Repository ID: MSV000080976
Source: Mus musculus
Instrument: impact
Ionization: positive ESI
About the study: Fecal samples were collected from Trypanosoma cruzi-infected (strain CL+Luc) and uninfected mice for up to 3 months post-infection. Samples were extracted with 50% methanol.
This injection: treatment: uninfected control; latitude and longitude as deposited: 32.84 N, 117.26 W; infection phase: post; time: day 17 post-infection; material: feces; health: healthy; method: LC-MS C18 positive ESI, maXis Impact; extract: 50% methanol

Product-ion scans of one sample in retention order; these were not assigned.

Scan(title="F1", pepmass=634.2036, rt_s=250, peaks={534.222: 10, 535.225: 3, 536.237: 100, 537.239: 32, 538.238: 8, 554.246: 7, 555.250: 3})

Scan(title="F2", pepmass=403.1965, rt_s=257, peaks={86.099: 3, 95.091: 4, 105.077: 4, 110.077: 3, 120.084: 5, 121.105: 3, 123.084: 3, 161.136: 3, 169.089: 3, 213.163: 3, 273.132: 4, 273.169: 11, 331.176: 100, 332.177: 20, 333.185: 3, 345.193: 10, 401.286: 4, 403.196: 91})

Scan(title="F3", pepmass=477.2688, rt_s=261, peaks={120.086: 3, 333.178: 3, 351.188: 8, 369.196: 5, 405.248: 82, 406.251: 19, 433.162: 3, 451.167: 3, 475.262: 3, 477.269: 100})

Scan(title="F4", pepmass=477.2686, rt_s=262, peaks={110.078: 3, 156.080: 2, 351.189: 7, 369.199: 3, 405.248: 72, 406.252: 16, 407.258: 3, 477.269: 100})

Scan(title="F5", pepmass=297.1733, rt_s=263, peaks={83.091: 16, 110.066: 26, 124.081: 51, 125.086: 27, 126.095: 16, 136.082: 23, 164.076: 46, 211.125: 52, 212.135: 32, 225.141: 27, 239.160: 14, 269.130: 17, 270.137: 23, 271.143: 31, 272.153: 13, 283.146: 32, 285.162: 100, 286.170: 14})

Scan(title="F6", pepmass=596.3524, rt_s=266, peaks={337.256: 3, 343.169: 45, 344.176: 100, 345.180: 42, 346.184: 7, 462.270: 7, 468.252: 21, 469.258: 19, 470.267: 37, 471.270: 9, 593.335: 32, 594.338: 18, 596.354: 8})

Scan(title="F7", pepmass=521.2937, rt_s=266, peaks={86.102: 2, 110.076: 2, 120.084: 3, 136.080: 2, 147.121: 2, 159.097: 2, 193.093: 2, 233.164: 2, 343.168: 2, 344.172: 2, 369.198: 2, 378.162: 3, 449.274: 51, 450.276: 13, 519.249: 2, 519.294: 4, 519.326: 3, 521.295: 100})

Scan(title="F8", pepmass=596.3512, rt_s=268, peaks={337.256: 7, 343.168: 48, 344.175: 100, 345.179: 34, 346.182: 5, 462.269: 12, 463.271: 4, 468.251: 21, 469.257: 19, 470.266: 20, 471.268: 5, 593.334: 33, 594.337: 17, 596.354: 4})

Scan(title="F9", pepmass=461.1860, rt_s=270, peaks={84.052: 13, 120.086: 14, 130.054: 19, 137.064: 19, 148.067: 10, 159.119: 12, 161.138: 9, 286.185: 16, 304.192: 30, 305.196: 9, 364.143: 13, 372.154: 16, 373.151: 19, 384.156: 12, 393.158: 9, 438.683: 10, 459.285: 10, 461.188: 100})

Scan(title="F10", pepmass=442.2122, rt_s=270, peaks={86.103: 16, 120.085: 13, 124.081: 18, 137.064: 100, 140.111: 25, 145.033: 20, 145.106: 12, 177.059: 73, 250.149: 48, 267.174: 29, 315.168: 38, 323.095: 67, 324.099: 18, 353.253: 15, 375.240: 38, 422.160: 15, 439.184: 23, 440.247: 13})

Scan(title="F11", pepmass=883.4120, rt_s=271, peaks={250.146: 9, 267.174: 7, 298.109: 6, 315.137: 14, 323.094: 68, 324.098: 17, 422.162: 16, 437.172: 6, 439.188: 54, 440.190: 12, 493.198: 10, 589.256: 22, 590.259: 7, 615.232: 10, 617.251: 100, 618.254: 42, 619.256: 8, 883.415: 8})

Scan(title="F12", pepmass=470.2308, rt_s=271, peaks={110.076: 8, 133.106: 3, 156.081: 9, 180.107: 5, 261.127: 8, 303.053: 8, 345.147: 100, 346.149: 23, 347.157: 3, 351.187: 4, 367.183: 4, 369.192: 3, 468.305: 11})

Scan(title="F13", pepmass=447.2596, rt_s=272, peaks={110.076: 3, 124.081: 15, 134.031: 3, 140.112: 11, 253.195: 6, 351.187: 4, 375.239: 100, 376.241: 23, 445.257: 3, 447.259: 98})

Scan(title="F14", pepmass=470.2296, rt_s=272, peaks={110.077: 3, 156.081: 6, 303.053: 18, 345.147: 100, 346.151: 18, 347.152: 4, 351.185: 6, 468.309: 10})

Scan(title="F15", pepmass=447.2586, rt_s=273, peaks={110.077: 3, 124.080: 10, 140.111: 8, 253.195: 5, 369.197: 4, 375.237: 100, 376.243: 19, 445.257: 3, 447.258: 91})

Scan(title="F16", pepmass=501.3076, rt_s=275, peaks={86.102: 10, 98.101: 33, 110.077: 5, 116.075: 23, 132.085: 21, 134.100: 22, 156.082: 7, 217.174: 52, 218.176: 13, 229.159: 12, 245.168: 100, 246.172: 24, 273.163: 51, 274.164: 11, 337.255: 8, 462.267: 8, 498.316: 10, 499.318: 8})

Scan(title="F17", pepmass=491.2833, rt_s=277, peaks={86.102: 3, 116.076: 3, 120.085: 6, 149.101: 3, 233.169: 8, 261.163: 2, 351.188: 5, 352.191: 2, 369.197: 5, 419.263: 72, 420.266: 18, 421.272: 3, 489.323: 3, 491.284: 100})

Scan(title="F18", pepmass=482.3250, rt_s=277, peaks={110.076: 63, 126.026: 9, 152.074: 10, 156.081: 96, 157.084: 14, 159.119: 10, 271.149: 11, 299.142: 10, 330.161: 8, 331.168: 18, 358.155: 44, 359.161: 100, 360.164: 18, 436.320: 12, 464.301: 8, 479.297: 9, 480.305: 17, 482.323: 53})

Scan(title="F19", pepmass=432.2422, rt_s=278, peaks={118.090: 15, 137.064: 10, 139.116: 8, 145.105: 8, 147.122: 8, 159.121: 8, 160.047: 10, 161.137: 8, 162.116: 8, 228.051: 100, 229.059: 81, 230.065: 10, 291.198: 10, 293.209: 10, 351.184: 11, 412.215: 8, 414.232: 12, 432.242: 9})

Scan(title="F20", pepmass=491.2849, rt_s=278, peaks={86.102: 3, 116.074: 3, 120.086: 6, 180.107: 3, 229.158: 3, 233.169: 7, 261.162: 3, 349.170: 3, 351.189: 5, 367.131: 16, 368.138: 9, 369.146: 3, 369.198: 6, 405.199: 3, 419.264: 70, 420.267: 14, 489.321: 3, 491.285: 100})

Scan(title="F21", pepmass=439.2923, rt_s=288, peaks={59.056: 4, 85.034: 53, 103.080: 16, 107.090: 6, 123.049: 100, 124.050: 6, 131.075: 55, 137.064: 11, 144.107: 15, 149.064: 5, 163.080: 12, 231.115: 12, 249.188: 27, 277.184: 77, 278.188: 16, 295.196: 5, 379.215: 19, 439.292: 24})

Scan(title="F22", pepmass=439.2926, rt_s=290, peaks={59.057: 6, 85.034: 35, 103.081: 15, 117.097: 7, 123.048: 56, 131.075: 100, 137.064: 58, 144.051: 6, 144.108: 6, 163.080: 10, 231.115: 6, 249.189: 17, 277.182: 39, 278.187: 7, 308.070: 12, 351.089: 9, 379.216: 8, 439.288: 12})

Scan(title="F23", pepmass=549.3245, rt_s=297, peaks={159.122: 1, 177.060: 2, 381.316: 2, 399.327: 2, 412.294: 1, 429.300: 1, 445.205: 1, 453.303: 1, 455.317: 2, 477.305: 36, 478.310: 8, 479.314: 2, 491.319: 1, 529.322: 1, 529.355: 1, 546.336: 3, 547.361: 18, 549.326: 100})

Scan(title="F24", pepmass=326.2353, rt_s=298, peaks={81.076: 11, 86.102: 63, 91.060: 15, 93.075: 26, 105.075: 10, 107.091: 29, 119.090: 10, 131.090: 17, 132.106: 40, 133.106: 56, 135.085: 10, 135.122: 24, 149.137: 23, 151.116: 17, 153.132: 9, 159.122: 22, 177.131: 25, 324.235: 100})

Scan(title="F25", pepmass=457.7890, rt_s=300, peaks={81.076: 4, 95.092: 5, 107.092: 5, 135.119: 5, 147.122: 6, 149.101: 17, 159.123: 8, 333.178: 5, 351.186: 5, 355.265: 13, 389.253: 100, 390.256: 10, 413.255: 5, 427.198: 4, 431.261: 9, 445.206: 5, 447.248: 10, 455.256: 6})

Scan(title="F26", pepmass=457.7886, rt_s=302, peaks={95.090: 6, 121.104: 8, 131.075: 5, 133.107: 6, 137.102: 6, 149.100: 30, 149.134: 5, 159.120: 10, 173.136: 6, 175.152: 6, 189.132: 10, 351.191: 11, 355.266: 10, 389.253: 100, 390.259: 7, 409.191: 5, 447.241: 15, 455.255: 6})

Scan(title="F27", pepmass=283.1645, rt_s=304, peaks={81.076: 13, 95.091: 14, 105.076: 10, 107.090: 11, 119.091: 13, 145.104: 16, 147.122: 14, 159.122: 28, 187.111: 18, 196.114: 13, 197.113: 14, 200.118: 12, 206.118: 40, 215.123: 68, 224.128: 100, 233.134: 26, 269.111: 10, 271.125: 11})

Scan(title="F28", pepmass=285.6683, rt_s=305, peaks={81.076: 11, 95.090: 13, 105.075: 17, 107.090: 12, 133.105: 15, 145.106: 13, 147.121: 12, 159.121: 21, 161.137: 14, 187.109: 12, 196.112: 11, 197.114: 15, 200.119: 19, 206.119: 57, 215.124: 78, 224.128: 100, 233.133: 28, 251.100: 12})

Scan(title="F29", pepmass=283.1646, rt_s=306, peaks={93.076: 13, 105.074: 24, 107.091: 18, 119.091: 17, 145.105: 22, 147.120: 13, 157.108: 14, 159.121: 29, 161.136: 15, 187.111: 14, 197.109: 16, 200.117: 22, 206.119: 52, 215.124: 73, 224.128: 100, 233.136: 25, 269.113: 15, 271.125: 18})

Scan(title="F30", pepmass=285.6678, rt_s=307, peaks={81.076: 14, 95.090: 14, 119.092: 10, 133.106: 12, 147.121: 12, 159.121: 18, 161.137: 16, 191.109: 11, 196.099: 13, 197.112: 17, 200.118: 13, 203.106: 11, 206.119: 44, 215.124: 77, 223.120: 10, 224.128: 100, 233.133: 30, 271.126: 13})

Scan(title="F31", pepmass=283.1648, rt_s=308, peaks={95.091: 11, 105.075: 10, 107.090: 11, 119.090: 12, 131.091: 10, 147.122: 10, 159.121: 17, 191.110: 11, 196.099: 17, 197.112: 14, 200.119: 15, 203.107: 13, 206.118: 32, 215.124: 77, 224.128: 100, 233.135: 23, 269.109: 12, 271.129: 10})

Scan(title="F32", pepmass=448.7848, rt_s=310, peaks={121.105: 6, 124.081: 60, 138.096: 9, 139.099: 7, 140.111: 42, 147.121: 9, 159.121: 15, 161.137: 6, 173.137: 7, 216.111: 8, 253.195: 19, 355.268: 32, 356.270: 9, 411.224: 11, 429.234: 43, 430.238: 13, 446.270: 28, 447.246: 100})

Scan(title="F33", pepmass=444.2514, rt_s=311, peaks={94.072: 3, 120.086: 5, 122.065: 19, 124.080: 14, 138.096: 100, 139.100: 13, 140.112: 24, 159.123: 3, 207.153: 17, 233.169: 4, 235.148: 7, 251.180: 46, 252.181: 9, 253.195: 4, 279.175: 9, 355.267: 3, 400.224: 4, 444.252: 23})

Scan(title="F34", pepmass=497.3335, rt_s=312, peaks={103.080: 20, 131.075: 100, 135.121: 15, 147.121: 11, 149.100: 17, 159.122: 13, 189.131: 11, 199.153: 8, 337.258: 15, 351.167: 8, 417.249: 8, 435.253: 8, 447.244: 9, 462.262: 9, 465.260: 9, 466.266: 9, 495.258: 9, 495.294: 16})

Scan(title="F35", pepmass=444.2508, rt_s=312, peaks={94.070: 5, 122.065: 26, 124.081: 15, 138.096: 100, 139.099: 9, 140.111: 20, 159.122: 5, 207.152: 19, 235.147: 6, 251.179: 47, 252.181: 6, 253.196: 6, 279.174: 8, 317.187: 5, 335.193: 4, 336.196: 6, 429.232: 5, 444.250: 16})

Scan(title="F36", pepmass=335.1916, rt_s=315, peaks={110.981: 4, 123.048: 4, 133.105: 4, 135.121: 4, 140.990: 3, 145.106: 3, 159.121: 5, 173.135: 4, 209.136: 4, 213.086: 3, 241.107: 3, 247.135: 3, 251.083: 3, 281.105: 3, 317.181: 24, 318.182: 5, 333.177: 3, 335.192: 100})

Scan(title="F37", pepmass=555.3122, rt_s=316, peaks={85.033: 6, 105.075: 5, 119.090: 6, 130.055: 19, 130.092: 4, 133.106: 5, 144.106: 9, 147.120: 5, 160.047: 4, 164.043: 4, 189.168: 17, 243.149: 4, 333.207: 10, 334.210: 5, 394.297: 4, 426.268: 4, 553.300: 5, 555.313: 100})

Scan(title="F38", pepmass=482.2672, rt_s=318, peaks={86.102: 5, 132.085: 4, 158.101: 9, 160.080: 4, 169.137: 6, 176.111: 26, 177.115: 4, 188.147: 11, 245.168: 5, 289.194: 24, 290.198: 6, 317.182: 28, 318.185: 4, 335.192: 100, 336.196: 15, 337.199: 4, 353.202: 66, 354.207: 10})

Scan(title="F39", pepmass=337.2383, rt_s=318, peaks={93.075: 5, 95.090: 8, 105.074: 4, 110.981: 8, 119.090: 4, 123.048: 8, 147.009: 4, 149.065: 8, 163.080: 7, 191.111: 4, 275.210: 4, 277.113: 5, 303.197: 7, 317.181: 24, 319.221: 4, 333.179: 5, 335.194: 100, 337.238: 13})

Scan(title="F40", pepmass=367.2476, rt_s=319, peaks={72.089: 5, 95.092: 5, 105.076: 5, 107.090: 5, 119.089: 6, 121.106: 10, 133.105: 8, 135.083: 5, 135.122: 4, 145.104: 4, 149.134: 5, 160.125: 5, 173.138: 5, 332.298: 33, 349.322: 7, 350.313: 11, 365.232: 30, 367.247: 100})

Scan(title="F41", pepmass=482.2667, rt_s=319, peaks={158.100: 5, 169.138: 3, 176.111: 13, 188.147: 5, 241.158: 6, 245.168: 3, 289.194: 9, 317.182: 24, 318.186: 5, 335.192: 100, 336.195: 16, 353.202: 71, 354.207: 11})

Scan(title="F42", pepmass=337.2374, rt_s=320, peaks={81.074: 5, 85.035: 5, 119.093: 6, 121.109: 8, 131.090: 7, 133.106: 6, 135.082: 5, 135.119: 6, 147.122: 5, 149.064: 5, 165.095: 10, 171.037: 5, 173.015: 6, 189.175: 5, 303.198: 10, 317.182: 35, 335.193: 100, 337.236: 11})

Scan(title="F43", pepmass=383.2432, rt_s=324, peaks={72.087: 7, 95.090: 5, 135.085: 5, 151.079: 15, 163.080: 17, 165.095: 5, 247.210: 5, 275.203: 13, 292.231: 12, 346.277: 28, 347.283: 5, 348.291: 6, 350.308: 38, 351.308: 7, 363.305: 18, 364.299: 6, 367.334: 21, 383.243: 100})

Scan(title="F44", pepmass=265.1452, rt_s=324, peaks={81.076: 17, 93.075: 15, 95.091: 15, 105.074: 16, 107.091: 26, 145.106: 17, 149.101: 15, 169.075: 19, 170.081: 32, 177.090: 14, 190.099: 14, 196.098: 16, 203.062: 14, 206.119: 22, 215.124: 34, 224.129: 100, 233.134: 26, 265.145: 19})

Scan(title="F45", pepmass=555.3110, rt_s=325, peaks={85.034: 18, 119.090: 5, 122.032: 5, 130.091: 15, 131.075: 6, 133.105: 6, 144.107: 9, 164.043: 4, 183.069: 4, 189.169: 8, 203.184: 6, 274.115: 6, 277.093: 5, 333.208: 18, 334.213: 6, 378.266: 4, 455.317: 5, 555.313: 100})

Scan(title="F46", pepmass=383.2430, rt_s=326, peaks={72.087: 15, 95.091: 23, 123.087: 12, 151.078: 31, 163.079: 27, 175.117: 13, 275.202: 21, 292.230: 12, 346.276: 75, 347.280: 16, 348.290: 16, 350.309: 67, 351.310: 15, 363.305: 59, 364.304: 14, 367.334: 37, 381.262: 16, 383.242: 100})

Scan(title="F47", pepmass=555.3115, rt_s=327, peaks={85.034: 20, 103.080: 8, 130.092: 11, 131.075: 58, 144.106: 14, 164.042: 6, 183.069: 6, 189.168: 14, 203.183: 7, 277.093: 22, 333.207: 28, 455.314: 39, 456.319: 11, 457.327: 6, 511.342: 6, 553.290: 8, 553.334: 6, 555.314: 100})

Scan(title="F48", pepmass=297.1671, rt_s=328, peaks={81.077: 3, 107.093: 5, 123.049: 100, 124.052: 5, 133.023: 4, 134.064: 5, 137.064: 7, 149.065: 5, 154.081: 11, 163.080: 8, 174.096: 21, 183.100: 3, 191.064: 5, 203.116: 21, 209.074: 3, 232.138: 9, 261.157: 4, 277.182: 4})

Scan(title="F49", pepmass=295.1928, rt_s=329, peaks={93.075: 3, 95.092: 5, 123.049: 100, 124.052: 5, 137.066: 7, 149.064: 5, 153.072: 5, 154.080: 6, 163.078: 3, 165.094: 4, 174.095: 15, 203.116: 17, 209.072: 3, 232.136: 8, 249.191: 4, 277.183: 5})

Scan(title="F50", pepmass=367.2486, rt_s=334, peaks={72.087: 3, 81.077: 4, 93.075: 2, 95.091: 2, 107.092: 3, 119.091: 2, 133.106: 2, 135.119: 3, 145.107: 3, 147.120: 2, 175.151: 3, 330.285: 2, 334.309: 4, 335.318: 3, 351.334: 2, 365.232: 8, 365.265: 8, 367.249: 100})

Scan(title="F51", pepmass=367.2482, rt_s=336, peaks={72.086: 5, 79.060: 3, 81.075: 3, 91.058: 4, 95.092: 7, 105.078: 3, 121.106: 5, 133.105: 5, 330.279: 4, 332.298: 3, 334.319: 5, 348.293: 14, 349.298: 5, 350.301: 3, 365.237: 16, 365.269: 20, 365.319: 11, 367.249: 100})

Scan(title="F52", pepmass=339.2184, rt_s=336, peaks={91.060: 5, 105.076: 7, 110.076: 8, 119.090: 7, 131.091: 6, 135.122: 7, 149.136: 5, 159.122: 5, 203.998: 5, 222.008: 8, 228.052: 100, 229.052: 9, 264.027: 4, 282.029: 7, 303.222: 5, 337.203: 5, 337.241: 8, 339.218: 48})

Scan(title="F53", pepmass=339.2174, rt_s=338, peaks={95.091: 11, 107.093: 9, 109.107: 8, 121.107: 6, 131.089: 9, 133.104: 9, 135.120: 8, 151.079: 12, 157.102: 6, 165.092: 5, 171.124: 6, 204.000: 8, 223.158: 7, 228.052: 100, 238.042: 8, 282.035: 12, 337.240: 8, 339.220: 59})

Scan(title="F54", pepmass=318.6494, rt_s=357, peaks={105.074: 13, 107.090: 13, 119.090: 15, 121.105: 13, 131.090: 13, 135.123: 13, 145.106: 15, 147.122: 18, 202.024: 22, 203.999: 14, 220.031: 27, 222.012: 27, 238.042: 21, 246.013: 23, 256.052: 23, 264.023: 44, 282.031: 100, 300.044: 14})

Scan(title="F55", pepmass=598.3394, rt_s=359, peaks={146.064: 16, 147.122: 3, 162.059: 100, 162.116: 4, 163.063: 9, 190.054: 49, 191.056: 3, 208.065: 86, 209.068: 8, 245.158: 4, 319.246: 3, 337.254: 5, 355.266: 59, 356.270: 19, 462.269: 5})

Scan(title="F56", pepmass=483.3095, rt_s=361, peaks={109.106: 4, 149.101: 34, 151.078: 5, 159.122: 6, 184.077: 5, 189.130: 16, 206.105: 5, 317.183: 15, 333.243: 5, 335.192: 79, 336.193: 19, 353.203: 56, 354.205: 13, 465.302: 11, 466.302: 5, 467.203: 7, 481.294: 15, 483.311: 100})

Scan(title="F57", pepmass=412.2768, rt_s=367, peaks={107.091: 8, 109.106: 10, 121.106: 8, 133.106: 7, 135.121: 16, 147.122: 14, 149.137: 13, 161.137: 13, 163.150: 8, 175.152: 9, 195.142: 9, 201.168: 6, 215.183: 12, 247.172: 14, 275.205: 8, 357.282: 100, 358.287: 25, 395.227: 15})

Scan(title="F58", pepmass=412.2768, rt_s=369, peaks={95.091: 10, 107.090: 9, 121.105: 8, 133.106: 11, 135.122: 15, 147.122: 15, 149.137: 13, 159.120: 8, 161.137: 15, 175.153: 12, 195.141: 8, 215.184: 14, 221.157: 9, 247.171: 12, 261.189: 8, 357.283: 100, 358.285: 22, 395.231: 12})

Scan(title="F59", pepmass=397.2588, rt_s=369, peaks={85.033: 3, 95.092: 2, 107.090: 4, 109.106: 3, 121.106: 4, 133.105: 3, 135.122: 5, 147.122: 4, 149.136: 3, 161.138: 3, 175.151: 3, 195.143: 3, 201.167: 2, 275.205: 2, 339.270: 2, 357.284: 12, 358.285: 4, 397.259: 100})

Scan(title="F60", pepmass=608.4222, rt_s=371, peaks={109.107: 4, 147.120: 3, 161.137: 3, 195.141: 4, 339.272: 6, 357.282: 100, 358.284: 25, 359.290: 4, 412.281: 4, 413.239: 6, 431.249: 18, 432.250: 5, 447.242: 10, 448.249: 3, 449.261: 41, 450.263: 10, 467.270: 17, 468.275: 7})

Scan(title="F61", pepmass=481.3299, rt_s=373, peaks={149.100: 4, 184.077: 13, 189.132: 1, 191.109: 2, 271.182: 1, 306.282: 25, 307.284: 11, 308.287: 1, 313.216: 2, 341.212: 2, 397.274: 8, 398.273: 3, 437.264: 2, 449.260: 1, 450.268: 2, 463.319: 1, 479.304: 1, 481.330: 100})

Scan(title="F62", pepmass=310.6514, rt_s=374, peaks={105.076: 10, 123.049: 21, 145.106: 14, 159.122: 11, 184.010: 8, 186.025: 14, 202.021: 19, 204.036: 13, 220.032: 28, 222.049: 22, 230.017: 21, 238.042: 37, 239.183: 8, 240.058: 23, 248.026: 57, 266.036: 100, 267.041: 11, 284.047: 18})

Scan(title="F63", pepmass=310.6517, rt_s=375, peaks={123.049: 28, 133.106: 8, 145.105: 11, 147.122: 10, 159.122: 9, 184.010: 12, 186.028: 12, 202.021: 17, 204.036: 17, 220.031: 29, 222.047: 16, 230.016: 20, 238.042: 37, 239.046: 9, 240.057: 24, 248.027: 59, 266.037: 100, 284.046: 11})

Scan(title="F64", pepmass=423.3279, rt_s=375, peaks={93.077: 5, 105.075: 4, 107.090: 8, 121.107: 10, 123.050: 5, 131.089: 5, 133.107: 5, 137.064: 6, 149.101: 100, 149.137: 9, 150.103: 11, 159.121: 4, 161.138: 5, 175.116: 4, 189.131: 13, 201.168: 4, 203.147: 7, 389.313: 4})

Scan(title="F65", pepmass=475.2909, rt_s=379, peaks={131.071: 9, 149.101: 31, 184.077: 11, 189.128: 11, 201.095: 10, 306.284: 53, 337.207: 12, 337.273: 18, 413.236: 12, 431.250: 31, 432.252: 9, 439.279: 27, 439.783: 11, 449.258: 38, 467.272: 13, 473.290: 13, 473.318: 12, 475.290: 100})

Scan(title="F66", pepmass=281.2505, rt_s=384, peaks={86.102: 17, 104.111: 60, 112.997: 14, 118.926: 19, 125.006: 34, 131.006: 18, 136.936: 40, 154.946: 35, 162.951: 20, 172.956: 28, 180.962: 30, 184.077: 100, 190.967: 18, 198.972: 20, 210.972: 19, 216.985: 23, 228.983: 21, 240.101: 16})

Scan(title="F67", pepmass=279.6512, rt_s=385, peaks={86.102: 16, 95.091: 10, 104.112: 41, 112.996: 28, 125.004: 22, 131.007: 14, 136.936: 20, 139.036: 9, 149.016: 9, 154.946: 18, 162.951: 17, 172.956: 13, 180.962: 22, 184.078: 100, 198.973: 24, 210.971: 9, 216.982: 18, 228.982: 13})

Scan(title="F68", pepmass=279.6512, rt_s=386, peaks={81.077: 10, 86.103: 16, 95.090: 12, 104.112: 48, 112.996: 27, 125.004: 25, 131.006: 25, 136.935: 32, 139.037: 10, 149.016: 12, 154.946: 28, 162.952: 24, 172.958: 17, 180.962: 22, 184.078: 100, 198.972: 29, 216.981: 28, 228.982: 12})

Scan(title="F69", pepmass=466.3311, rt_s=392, peaks={86.101: 27, 104.112: 64, 105.114: 6, 109.106: 6, 125.005: 43, 149.101: 41, 149.138: 5, 150.103: 9, 166.068: 5, 181.031: 19, 184.078: 100, 185.082: 9, 189.133: 14, 203.146: 5, 240.102: 21, 291.289: 6, 411.370: 5, 466.332: 70})

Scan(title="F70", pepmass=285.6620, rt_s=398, peaks={104.112: 96, 112.994: 32, 118.926: 15, 119.087: 15, 125.005: 16, 131.006: 37, 136.935: 48, 145.106: 14, 149.019: 18, 154.946: 28, 162.952: 25, 172.956: 37, 180.962: 34, 184.078: 100, 198.973: 14, 210.970: 24, 216.980: 32, 228.984: 21})

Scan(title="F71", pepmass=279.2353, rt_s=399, peaks={67.060: 15, 79.060: 20, 81.076: 100, 91.058: 16, 93.075: 18, 95.091: 94, 104.112: 15, 107.090: 22, 109.106: 30, 121.105: 23, 123.122: 17, 131.089: 19, 135.123: 18, 145.106: 18, 149.101: 10, 149.139: 10, 173.138: 13, 184.078: 23})

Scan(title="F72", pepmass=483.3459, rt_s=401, peaks={81.075: 1, 104.113: 1, 147.124: 1, 184.080: 1, 191.114: 1, 308.297: 2, 309.302: 1, 313.272: 1, 333.238: 1, 339.292: 2, 340.292: 1, 397.276: 1, 397.348: 1, 446.288: 1, 480.277: 1, 481.330: 14, 483.346: 100})

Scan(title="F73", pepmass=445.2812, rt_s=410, peaks={95.090: 7, 121.106: 6, 123.121: 5, 135.122: 7, 149.100: 33, 149.136: 5, 160.061: 5, 165.094: 6, 174.096: 10, 180.077: 7, 189.133: 23, 194.111: 11, 201.100: 15, 230.122: 8, 409.271: 31, 409.772: 15, 425.335: 7, 445.281: 100})

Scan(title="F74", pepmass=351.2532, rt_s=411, peaks={83.091: 4, 95.090: 8, 98.979: 4, 107.091: 4, 112.047: 4, 121.032: 5, 123.050: 16, 138.059: 4, 151.044: 4, 167.041: 4, 177.106: 5, 190.990: 6, 193.117: 4, 243.093: 4, 335.195: 12, 337.208: 4, 349.238: 50, 351.253: 100})
